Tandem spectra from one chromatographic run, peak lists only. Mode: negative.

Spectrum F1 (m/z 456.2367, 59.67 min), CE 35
mass/charge|Rel. Int.
396.2458|1.000
420.1374|0.076
421.2239|0.042
438.2779|0.041

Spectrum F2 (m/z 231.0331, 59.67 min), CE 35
mass/charge|Rel. Int.
151.0227|1.000
213.0997|0.052

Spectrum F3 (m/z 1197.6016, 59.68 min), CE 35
mass/charge|Rel. Int.
489.2255|0.062
707.5475|0.082
725.1877|0.051
821.6178|0.260
822.6817|0.087
988.6812|0.094
1032.2734|0.240
1032.8810|0.170
1050.8501|0.052
1153.8988|0.101
1176.9213|0.078
1179.5000|1.000
1180.1917|0.041

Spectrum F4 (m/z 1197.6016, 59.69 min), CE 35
mass/charge|Rel. Int.
489.5453|0.049
577.4884|0.063
733.5894|0.158
804.5850|0.049
821.3823|0.261
822.4406|0.260
823.2322|0.044
824.4496|0.059
950.5599|0.050
988.6284|0.133
989.5242|0.092
1014.8896|0.050
1032.3762|0.086
1033.2391|0.256
1177.0344|0.338
1179.5736|1.000
1180.5876|0.749

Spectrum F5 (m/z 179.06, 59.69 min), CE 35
mass/charge|Rel. Int.
88.8880|0.625
101.0815|0.059
112.9595|0.047
135.8516|0.101
137.1072|0.047
143.1436|0.463
151.1812|0.108
160.8567|1.000
164.1286|0.217

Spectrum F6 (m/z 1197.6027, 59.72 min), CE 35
mass/charge|Rel. Int.
374.2848|0.061
553.2268|0.070
733.5078|0.041
821.3760|0.205
847.3910|0.055
921.4155|0.042
988.4686|0.066
1032.4537|0.151
1068.9197|0.049
1135.7891|0.051
1179.5386|1.000

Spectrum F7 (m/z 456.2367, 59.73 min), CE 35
mass/charge|Rel. Int.
396.3039|1.000
419.9699|0.054

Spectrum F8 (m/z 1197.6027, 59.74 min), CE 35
mass/charge|Rel. Int.
577.3149|0.054
733.4291|0.122
804.0133|0.045
821.6521|0.197
822.4365|0.170
988.6630|0.195
989.4218|0.148
1032.4456|0.171
1033.6288|0.160
1136.5450|0.044
1179.5862|1.000
1180.5994|0.473

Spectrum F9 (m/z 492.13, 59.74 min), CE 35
mass/charge|Rel. Int.
270.8824|0.079
277.7282|0.053
340.9532|0.051
384.9048|0.155
406.8116|0.081
408.0030|0.107
433.3822|0.101
445.5229|0.153
446.4312|0.110
454.2039|1.000
456.2321|0.996
457.5161|0.072
468.6784|0.051
474.2634|0.426
477.0920|0.062
483.1583|0.107

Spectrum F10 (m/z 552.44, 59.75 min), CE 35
mass/charge|Rel. Int.
221.7804|0.550
343.1238|0.136
346.9817|0.171
373.1541|0.282
404.1126|0.150
432.0203|0.149
450.1221|0.184
456.3424|0.640
462.2770|0.190
495.1014|0.179
507.2631|0.500
514.0872|0.618
516.3306|1.000
523.4550|0.273
532.1106|0.196
534.6649|0.145
537.3335|0.134
548.7453|0.152

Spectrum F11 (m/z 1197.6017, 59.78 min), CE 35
mass/charge|Rel. Int.
374.2047|0.047
489.3436|0.060
715.4939|0.059
803.5387|0.046
821.5737|0.242
988.4465|0.103
1032.4414|0.255
1170.8768|0.133
1173.4288|0.084
1179.5518|1.000
1181.1777|0.053
1183.0308|0.136

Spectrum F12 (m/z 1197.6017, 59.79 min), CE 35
mass/charge|Rel. Int.
374.3405|0.128
489.0453|0.046
707.3469|0.041
733.6396|0.059
734.3440|0.100
735.0876|0.042
787.0493|0.046
803.7222|0.077
821.4800|0.235
822.3201|0.158
905.9396|0.064
915.5160|0.045
988.5157|0.239
1032.5580|0.440
1033.4980|0.233
1179.5471|1.000
1180.5642|0.708
1183.6847|0.044

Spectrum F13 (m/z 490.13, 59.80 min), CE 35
mass/charge|Rel. Int.
419.0492|0.047
443.5089|0.110
444.1924|0.056
454.2179|1.000
472.4356|0.074
473.5107|0.073

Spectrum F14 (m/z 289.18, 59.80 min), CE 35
mass/charge|Rel. Int.
271.2037|1.000

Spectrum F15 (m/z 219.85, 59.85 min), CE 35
mass/charge|Rel. Int.
126.9417|0.040
145.1059|0.043
161.0805|0.087
173.0052|0.712
175.1602|0.065
175.8765|0.151
181.0345|0.049
191.1084|0.079
201.2156|0.950
201.9281|1.000
202.8623|0.089

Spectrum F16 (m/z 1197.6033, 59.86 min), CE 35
mass/charge|Rel. Int.
348.0730|0.048
374.2349|0.050
734.2839|0.060
821.5049|0.048
822.3974|0.107
979.4471|0.043
989.8917|0.108
1033.3152|0.199
1034.3389|0.144
1162.3018|0.066
1180.5289|1.000
1181.6482|0.334

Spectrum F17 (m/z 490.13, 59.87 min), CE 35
mass/charge|Rel. Int.
287.0460|0.045
399.9149|0.067
401.2995|0.047
444.3735|0.053
446.0620|0.041
452.1276|0.050
454.2282|1.000
471.6698|0.068
472.3643|0.155

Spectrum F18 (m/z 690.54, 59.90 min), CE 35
mass/charge|Rel. Int.
456.7457|0.145
562.2054|0.438
581.2907|0.233
589.1821|0.614
599.8569|0.307
616.1972|0.233
633.4262|1.000
634.3044|0.350
638.1233|0.379
643.8961|0.438
647.1475|0.922
653.0660|0.162
662.7994|0.575
671.3610|0.291
672.1898|0.306
673.1585|0.465
673.8643|0.204

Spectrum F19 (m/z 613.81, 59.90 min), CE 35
mass/charge|Rel. Int.
267.9521|0.244
287.1185|0.414
293.1048|0.066
313.2297|0.189
455.0839|0.110
518.1762|0.709
526.3667|0.634
529.5617|0.375
540.9234|0.184
566.7413|0.067
567.7896|0.257
570.5941|0.226
575.0440|0.405
576.2587|0.412
578.0007|0.375
587.0745|0.452
595.5173|1.000

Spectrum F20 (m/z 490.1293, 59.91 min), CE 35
mass/charge|Rel. Int.
380.0948|0.058
427.3258|0.073
445.3940|0.330
446.1850|0.078
454.2292|0.630
455.2938|0.124
456.2800|1.000
474.2764|0.064

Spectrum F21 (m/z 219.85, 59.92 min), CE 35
mass/charge|Rel. Int.
89.0311|0.127
94.9950|0.056
133.0190|0.083
149.0718|0.042
172.9924|0.797
175.0184|0.072
175.8381|0.056
177.1739|0.044
188.8458|0.047
191.2392|0.075
201.9007|1.000

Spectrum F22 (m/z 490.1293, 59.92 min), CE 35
mass/charge|Rel. Int.
402.0674|0.048
418.1550|0.102
443.4317|0.088
444.3123|0.071
445.2175|0.067
446.0796|0.043
454.1631|1.000
471.7046|0.052
472.6721|0.041

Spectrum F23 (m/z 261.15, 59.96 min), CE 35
mass/charge|Rel. Int.
243.1383|1.000

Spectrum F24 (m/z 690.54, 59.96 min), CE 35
mass/charge|Rel. Int.
348.1404|0.473
408.1844|0.243
453.9383|0.243
457.0870|0.772
545.9449|1.000
570.5705|0.492
586.6090|0.469
631.3416|0.875
644.7889|0.963
651.7296|0.136
654.5705|0.307
656.0920|0.612
668.4973|0.201
672.3170|0.641
673.2416|0.214

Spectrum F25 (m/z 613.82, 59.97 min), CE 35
mass/charge|Rel. Int.
393.9268|0.334
441.1125|0.295
485.0680|0.275
511.4654|0.196
513.3348|0.207
517.6849|0.463
525.7838|0.302
526.6329|0.441
549.7267|0.171
565.5793|0.509
568.1224|0.511
570.4910|0.374
575.6706|0.170
577.1905|1.000
578.2307|0.504
591.2773|0.260
595.6203|0.490
596.6506|0.347

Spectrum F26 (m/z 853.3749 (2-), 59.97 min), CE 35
mass/charge|Rel. Int.
265.2424|0.192
521.1232|0.275
553.4795|0.263
604.9137|0.535
611.6210|0.853
711.4206|0.209
727.7509|0.195
756.2390|0.522
763.4694|0.879
765.3889|0.260
782.6816|1.000
809.7763|0.261
818.7282|0.417
823.0657|0.371
825.8678|0.220
830.5889|0.796
835.7750|0.332
864.9038|0.261

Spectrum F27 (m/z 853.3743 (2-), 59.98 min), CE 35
mass/charge|Rel. Int.
353.4393|0.068
554.3598|0.208
707.0180|0.281
737.1219|0.104
752.4964|0.127
753.6468|0.096
755.4800|0.898
763.2263|0.200
789.2464|0.134
790.2838|0.311
807.1000|0.365
817.4030|0.551
821.4161|0.561
826.5920|0.090
828.9702|0.133
835.2079|1.000
1538.2860|0.416

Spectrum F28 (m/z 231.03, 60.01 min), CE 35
mass/charge|Rel. Int.
80.9005|0.060
151.0920|1.000
213.1071|0.050

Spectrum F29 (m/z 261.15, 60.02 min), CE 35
mass/charge|Rel. Int.
243.1311|1.000

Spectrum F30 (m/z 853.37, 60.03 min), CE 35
mass/charge|Rel. Int.
438.4534|0.142
661.9376|0.217
694.8371|0.083
699.3376|0.064
703.8214|0.128
711.4859|0.165
745.6107|0.128
755.3171|0.283
771.0833|0.134
777.5084|0.078
793.4125|0.050
808.9705|0.235
811.3818|0.064
817.5605|1.000
823.0310|0.295
829.8062|0.507
834.6052|0.850
843.7812|0.249

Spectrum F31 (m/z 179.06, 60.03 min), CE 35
mass/charge|Rel. Int.
88.8972|0.056
107.1027|0.060
113.0456|0.048
119.1243|0.188
130.9172|0.281
134.9995|0.575
136.9225|0.132
142.9821|0.226
150.9643|0.087
160.9573|1.000
163.9224|0.120

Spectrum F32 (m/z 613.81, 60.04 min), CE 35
mass/charge|Rel. Int.
311.0651|0.224
457.2061|0.155
493.9493|0.136
508.1171|0.491
519.3447|0.241
522.9654|0.138
524.0696|0.110
541.0914|0.114
543.4831|0.105
545.9371|0.123
549.9066|0.134
555.3427|0.135
567.0909|0.106
567.9105|0.270
569.5986|0.272
577.3253|0.428
595.1832|1.000
595.9081|0.426

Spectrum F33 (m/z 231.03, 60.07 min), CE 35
mass/charge|Rel. Int.
80.9034|0.081
151.0289|1.000

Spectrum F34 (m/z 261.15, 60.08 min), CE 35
mass/charge|Rel. Int.
243.1250|1.000

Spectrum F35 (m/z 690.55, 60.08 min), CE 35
mass/charge|Rel. Int.
311.7877|0.780
458.0276|0.335
462.1925|0.386
485.3610|0.272
552.2350|0.253
579.0641|0.278
589.6432|0.251
592.3166|0.429
599.9411|0.198
604.3133|0.431
614.5114|0.458
625.9251|0.693
644.0430|1.000
644.6962|0.368
648.7830|0.321
654.4827|0.352
672.5886|0.688
673.2070|0.233

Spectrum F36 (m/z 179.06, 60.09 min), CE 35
mass/charge|Rel. Int.
97.0713|0.076
100.9799|0.045
106.8785|0.045
116.9400|0.081
118.9064|0.403
130.8395|0.167
133.1521|0.131
134.9399|0.690
137.1591|0.238
143.0391|1.000
143.8491|0.132
147.0642|0.099
148.9343|0.135
149.9200|0.202
161.0825|0.709

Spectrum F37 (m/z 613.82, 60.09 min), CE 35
mass/charge|Rel. Int.
258.1305|0.412
351.0257|0.406
355.6900|0.359
368.9127|0.391
417.0916|0.173
471.4217|0.900
472.0255|0.313
472.6672|0.234
517.2612|0.206
529.0138|0.179
542.0651|0.239
544.9481|0.359
560.1484|0.204
568.0372|0.863
569.6188|0.179
575.2516|0.187
591.3712|1.000
595.4799|0.241

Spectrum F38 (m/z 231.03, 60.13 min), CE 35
mass/charge|Rel. Int.
151.0019|1.000
187.0322|0.070
213.0448|0.096

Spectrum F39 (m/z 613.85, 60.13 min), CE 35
mass/charge|Rel. Int.
346.2493|0.644
369.8000|0.208
450.8137|0.324
466.1274|0.239
523.0860|0.239
524.9009|0.289
540.3509|0.270
551.1588|0.211
556.1768|0.249
567.4661|0.713
568.1594|1.000
569.3114|0.695
572.2466|0.335
577.0882|0.309
584.6774|0.259
587.1703|0.640
595.3104|0.598
595.9389|0.916

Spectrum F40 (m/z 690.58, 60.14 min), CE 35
mass/charge|Rel. Int.
274.2097|0.373
383.1111|0.301
447.7991|0.445
497.2737|0.503
533.9819|0.360
547.5135|1.000
561.1900|0.344
575.2711|0.344
605.0970|0.336
617.7478|0.304
630.4765|0.416
634.3106|0.364
643.9409|0.328
644.7180|0.620
646.7052|0.502
653.9753|0.318
672.0889|0.596
672.9299|0.464

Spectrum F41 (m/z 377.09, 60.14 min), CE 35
mass/charge|Rel. Int.
161.0584|0.302
178.8331|0.123
202.9339|0.074
265.2343|0.102
277.0730|0.056
279.2040|0.047
281.2741|0.097
287.0643|0.116
293.0374|0.121
304.1329|0.075
312.9937|0.057
331.1103|0.306
333.1402|0.109
339.1669|0.184
341.1327|0.111
342.3150|0.050
343.2440|0.059
359.1856|1.000

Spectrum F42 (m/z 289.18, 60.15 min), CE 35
mass/charge|Rel. Int.
271.1929|1.000

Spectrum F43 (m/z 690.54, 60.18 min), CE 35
mass/charge|Rel. Int.
308.9651|0.305
313.1439|0.330
343.7898|0.377
430.3075|0.281
561.4114|0.327
588.8698|0.966
594.5663|0.233
603.0361|0.269
605.8741|0.161
644.7969|0.224
645.8743|0.170
649.0566|0.416
652.9697|0.251
660.2689|0.827
664.3143|0.161
672.1584|0.494
672.9698|1.000
674.9324|0.445

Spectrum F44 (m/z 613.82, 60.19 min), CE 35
mass/charge|Rel. Int.
251.9514|0.430
344.0623|0.214
383.4211|0.372
412.7189|0.244
427.0015|0.203
479.2953|0.345
506.8387|0.236
518.4086|0.446
544.1410|0.194
564.7171|0.936
567.4278|1.000
568.3019|0.413
569.3932|0.548
570.6136|0.370
578.2853|0.272
591.3694|0.363
595.1347|0.470
596.2274|0.732

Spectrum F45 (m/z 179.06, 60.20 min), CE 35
mass/charge|Rel. Int.
58.9331|0.047
70.9310|0.094
86.9355|0.052
89.0543|0.248
112.9232|0.140
115.0146|0.042
117.1460|0.058
119.0597|0.195
121.0699|0.124
130.8940|0.111
134.9419|1.000
143.0984|0.163
149.0666|0.104
159.1597|0.101
161.0583|0.756
164.0774|0.254

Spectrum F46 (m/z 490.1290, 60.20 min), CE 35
mass/charge|Rel. Int.
336.3540|0.054
400.7118|0.056
403.8557|0.141
407.0920|0.182
418.7751|0.070
420.3127|0.056
425.0445|0.056
438.1428|0.054
445.7615|0.133
446.4434|0.043
447.2483|0.059
449.7415|0.092
454.3017|0.538
456.3628|1.000
457.3918|0.041
474.1977|0.187

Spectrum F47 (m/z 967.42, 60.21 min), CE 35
mass/charge|Rel. Int.
624.8768|0.553
629.4790|0.470
820.2210|0.315
879.4310|1.000
891.5745|0.268
894.6245|0.197
902.9565|0.488
916.5610|0.334
931.1277|0.255

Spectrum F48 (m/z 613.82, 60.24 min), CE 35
mass/charge|Rel. Int.
197.0933|0.067
305.0739|0.179
323.8042|0.078
400.1350|0.134
411.3120|0.143
477.9597|0.274
490.7965|0.284
511.2902|0.134
517.4317|0.095
534.5137|0.100
535.1565|0.072
554.1300|0.274
566.7651|1.000
571.4587|0.364
575.5361|0.190
584.8848|0.288
595.1103|0.411
596.1953|0.101

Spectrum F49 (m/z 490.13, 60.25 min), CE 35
mass/charge|Rel. Int.
394.9422|0.044
443.2672|0.116
444.2444|0.112
452.3569|0.064
454.1345|1.000
471.5190|0.076

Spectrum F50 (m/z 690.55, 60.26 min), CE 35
mass/charge|Rel. Int.
295.0823|0.336
411.9015|0.172
435.3317|0.235
470.0662|0.321
530.1013|0.223
574.3749|0.567
593.8985|0.197
600.0466|0.924
602.0325|0.529
627.8818|0.714
644.6842|0.395
646.5925|0.505
647.3107|0.227
654.3689|0.333
657.9418|0.395
664.6389|0.283
672.2252|0.727
673.0884|1.000

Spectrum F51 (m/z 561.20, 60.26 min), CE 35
mass/charge|Rel. Int.
287.0839|0.185
313.0138|0.144
395.2124|0.167
412.9791|0.103
417.4604|0.138
434.0157|0.069
444.8583|0.098
449.1274|0.212
467.6792|0.411
478.7897|0.231
488.7830|0.109
497.4085|0.132
507.0729|0.133
515.1790|0.310
524.8359|0.098
526.3678|0.482
542.7589|1.000
543.4170|0.339

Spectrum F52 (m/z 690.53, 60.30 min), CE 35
mass/charge|Rel. Int.
390.3788|0.224
418.3276|0.214
423.7729|0.215
519.4700|0.283
532.3033|0.226
578.2313|0.374
599.8892|0.171
606.5510|0.354
617.9581|0.635
622.2441|0.588
629.4465|0.506
643.9672|0.308
645.0552|0.744
647.0563|0.291
654.2216|0.382
666.6212|0.129
671.9227|1.000
673.7634|0.258

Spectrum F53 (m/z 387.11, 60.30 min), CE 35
mass/charge|Rel. Int.
147.0063|0.057
161.2113|0.258
163.0458|0.078
171.0244|0.095
179.1220|0.068
213.0990|0.077
225.2565|0.056
293.1753|0.089
301.2314|0.059
303.2308|0.097
341.0961|0.607
343.0805|0.207
349.0425|0.083
350.1002|0.342
351.2112|0.310
352.2633|0.622
359.6703|0.080
369.3226|1.000

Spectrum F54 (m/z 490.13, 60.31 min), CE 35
mass/charge|Rel. Int.
377.9478|0.058
403.0233|0.045
406.0976|0.043
443.5188|0.178
444.3387|0.061
445.9731|0.095
446.9792|0.059
452.3444|0.055
454.2531|1.000
455.2218|0.099
459.3022|0.045
472.2276|0.085
481.1652|0.047

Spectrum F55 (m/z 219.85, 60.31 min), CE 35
mass/charge|Rel. Int.
134.0491|0.166
146.8435|0.135
163.0550|0.186
172.9424|1.000
173.9792|0.069
175.1581|0.687
183.9402|0.133
189.1174|0.499
191.9995|0.102
203.9045|0.126
204.9711|0.151

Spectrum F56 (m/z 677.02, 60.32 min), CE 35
mass/charge|Rel. Int.
200.9696|0.328
406.8962|0.178
495.2901|0.423
547.0654|0.175
585.5077|0.811
594.1909|0.137
594.8979|0.638
605.4228|0.663
621.0839|0.359
630.5322|1.000
631.2708|0.140
639.0626|0.090
646.6316|0.095
653.6130|0.198
657.4058|0.089
658.6683|0.450
659.7881|0.096
674.1060|0.157

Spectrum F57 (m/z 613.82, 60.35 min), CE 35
mass/charge|Rel. Int.
297.0228|0.163
305.2198|0.091
313.1321|0.187
411.6601|0.128
443.3868|0.243
484.7553|0.136
516.9341|0.086
530.0186|0.412
536.4164|0.412
539.2339|0.154
562.0786|0.309
566.8868|1.000
569.9630|0.110
575.3785|0.096
583.0859|0.109
590.9047|0.292
595.9426|0.232
599.3802|0.091

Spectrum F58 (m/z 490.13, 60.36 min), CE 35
mass/charge|Rel. Int.
443.4209|0.070
454.1821|1.000

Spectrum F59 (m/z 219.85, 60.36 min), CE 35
mass/charge|Rel. Int.
172.8900|0.429
174.1683|0.053
175.0097|0.150
177.0771|0.052
183.0672|0.061
183.9470|0.042
192.0501|0.061
201.1623|0.431
201.8992|1.000

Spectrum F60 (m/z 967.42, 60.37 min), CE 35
mass/charge|Rel. Int.
751.1855|0.157
807.3049|0.334
838.9090|0.088
874.6778|0.284
909.8589|0.806
920.7724|1.000
922.9933|0.115

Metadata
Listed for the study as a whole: food metagenome, blank sample
Acquired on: LTQ-FT (Thermo Fisher Scientific)
Sample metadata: organism: food metagenome; food: Yogurt
Dataset: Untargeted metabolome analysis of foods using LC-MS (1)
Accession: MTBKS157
